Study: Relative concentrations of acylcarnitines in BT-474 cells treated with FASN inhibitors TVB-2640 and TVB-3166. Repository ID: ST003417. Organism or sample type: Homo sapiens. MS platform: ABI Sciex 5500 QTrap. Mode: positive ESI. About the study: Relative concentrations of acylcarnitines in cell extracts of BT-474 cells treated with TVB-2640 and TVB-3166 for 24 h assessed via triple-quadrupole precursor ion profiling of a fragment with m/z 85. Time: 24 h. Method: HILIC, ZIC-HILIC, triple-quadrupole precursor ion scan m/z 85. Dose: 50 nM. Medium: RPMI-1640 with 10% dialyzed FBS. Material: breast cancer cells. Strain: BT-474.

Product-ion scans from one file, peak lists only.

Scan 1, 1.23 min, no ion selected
DOMINANT, > 50 %	211.10, 339.30, 371.10, 394.00, 429.40
MAJOR, 20–50 %	193.70, 198.80, 203.10, 213.27, 220.20, 222.30, 225.30, 235.50, 242.50, 244.10, 245.10, 263.30, 272.50, 275.00, 283.40, 286.10, 307.10, 313.40, 325.30, 336.10, 337.30, 341.30, 341.60, 354.30, 363.10, 380.50, 407.00, 411.40, 411.90, 413.20, 429.20

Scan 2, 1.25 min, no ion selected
DOMINANT, > 50 %	383.50, 429.27
MAJOR, 20–50 %	199.30, 201.93, 212.80, 215.07, 217.00, 227.70, 227.90, 240.30, 244.90, 264.40, 317.50, 336.50, 337.10, 338.00, 338.43, 338.56, 341.09, 341.50, 341.70, 342.00, 362.90, 371.20, 372.10, 373.70, 375.90, 376.50, 384.70, 394.00, 396.20, 401.26, 405.20, 409.00, 421.10, 428.96

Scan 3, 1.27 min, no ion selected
DOMINANT, > 50 %	338.40, 350.50, 401.17, 409.30, 429.40
MAJOR, 20–50 %	231.50, 233.00, 281.30, 282.30, 303.40, 308.90, 313.60, 317.50, 321.20, 329.20, 331.50, 333.90, 334.38, 338.24, 341.17, 341.40, 341.60, 342.50, 362.30, 364.00, 369.40, 391.40, 393.30, 395.40, 401.60, 401.80, 402.50, 412.30, 419.01, 419.35, 426.27

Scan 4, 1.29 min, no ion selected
DOMINANT, > 50 %	258.33, 313.20, 338.46, 350.60, 363.60, 380.10, 408.26, 416.50, 419.50, 421.50, 424.30
MAJOR, 20–50 %	186.80, 201.00, 205.80, 212.40, 236.30, 241.50, 257.90, 269.30, 272.10, 304.10, 307.20, 317.30, 325.50, 338.70, 339.00, 339.30, 340.20, 341.14, 342.00, 363.30, 372.30, 378.40, 391.60, 399.71, 400.40

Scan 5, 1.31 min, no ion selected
DOMINANT, > 50 %	322.50, 336.10, 341.50, 391.13
MAJOR, 20–50 %	191.00, 202.40, 222.20, 231.70, 245.80, 252.20, 267.00, 288.39, 290.50, 295.30, 295.60, 295.90, 299.40, 303.20, 309.26, 316.09, 325.30, 338.40, 338.60, 339.40, 341.20, 363.20, 372.10, 375.30, 391.46, 400.44, 400.56, 408.30, 414.10, 419.44, 420.47, 429.20

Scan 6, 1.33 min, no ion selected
DOMINANT, > 50 %	228.13, 245.30, 271.03, 275.40, 300.50, 313.27, 338.21, 338.56, 351.50, 369.53, 399.52, 400.47, 403.60, 412.10, 419.07, 421.30, 428.86
MAJOR, 20–50 %	232.00, 255.00, 274.10, 276.30, 287.84, 306.50, 337.50, 340.99, 341.17, 342.26, 354.16, 355.94, 356.40, 360.80, 364.50, 391.50, 392.40, 392.80, 401.21

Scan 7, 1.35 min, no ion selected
DOMINANT, > 50 %	211.40, 328.27, 400.30, 400.50, 401.13, 426.25
MAJOR, 20–50 %	193.50, 200.20, 211.00, 213.20, 228.20, 232.50, 285.20, 286.29, 299.40, 300.10, 309.33, 313.20, 322.00, 331.30, 338.32, 339.34, 339.46, 341.27, 360.20, 364.00, 364.60, 391.04, 393.03, 400.11, 401.46, 402.50, 415.30, 418.90, 425.00, 429.26

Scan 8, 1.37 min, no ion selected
DOMINANT, > 50 %	313.30, 400.28, 401.48
MAJOR, 20–50 %	225.60, 230.10, 230.43, 245.70, 245.90, 258.33, 269.40, 284.00, 285.30, 288.00, 288.60, 295.04, 295.47, 309.40, 327.80, 328.30, 338.33, 339.40, 341.24, 343.30, 387.36, 398.10, 398.40, 399.90, 401.10, 401.40, 402.17, 411.60, 419.37, 426.03, 426.44, 428.19, 429.17

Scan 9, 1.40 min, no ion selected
DOMINANT, > 50 %	258.40, 400.15, 400.50
MAJOR, 20–50 %	204.27, 213.40, 258.00, 258.20, 260.10, 263.60, 272.30, 286.10, 301.07, 309.00, 309.50, 315.30, 330.90, 336.00, 338.20, 338.40, 339.30, 370.33, 375.50, 398.37, 398.67, 401.15, 401.58, 408.50, 426.50, 426.80
MINOR, 5–20 %	189.30, 212.60, 225.40, 241.40, 242.00, 244.30, 245.30

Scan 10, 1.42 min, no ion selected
DOMINANT, > 50 %	400.39, 400.56
MAJOR, 20–50 %	213.20, 230.22, 244.07, 258.13, 258.35, 258.57, 288.19, 288.50, 300.10, 328.05, 331.36, 338.25, 338.50, 339.57, 372.10, 399.30, 400.08, 401.40, 401.67, 426.42, 426.67, 427.80, 428.43
MINOR, 5–20 %	195.90, 196.50, 198.00, 232.20, 257.90, 259.40, 260.30, 272.10, 284.70, 287.93, 313.10

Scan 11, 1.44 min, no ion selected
DOMINANT, > 50 %	400.11, 400.26, 400.52
MAJOR, 20–50 %	239.10, 246.00, 249.20, 257.87, 258.27, 258.52, 309.50, 310.40, 328.11, 328.41, 339.20, 372.30, 398.21, 398.50, 401.10, 401.38, 401.60, 426.00, 426.23, 426.47, 427.50
MINOR, 5–20 %	202.50, 204.10, 214.80, 218.10, 229.30, 244.40, 280.10, 290.11, 308.90, 338.43, 338.70, 341.48

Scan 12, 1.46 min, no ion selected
DOMINANT, > 50 %	400.10, 400.34, 400.49, 400.65
MAJOR, 20–50 %	230.05, 230.11, 230.37, 258.10, 258.60, 288.34, 309.13, 328.13, 372.16, 372.49, 398.51, 401.06, 401.44, 401.74, 426.58
MINOR, 5–20 %	215.00, 232.00, 238.90, 244.29, 258.35, 260.02, 262.30, 272.35, 286.40, 299.30, 306.10, 328.26, 328.59, 338.23, 398.28, 426.14, 426.28
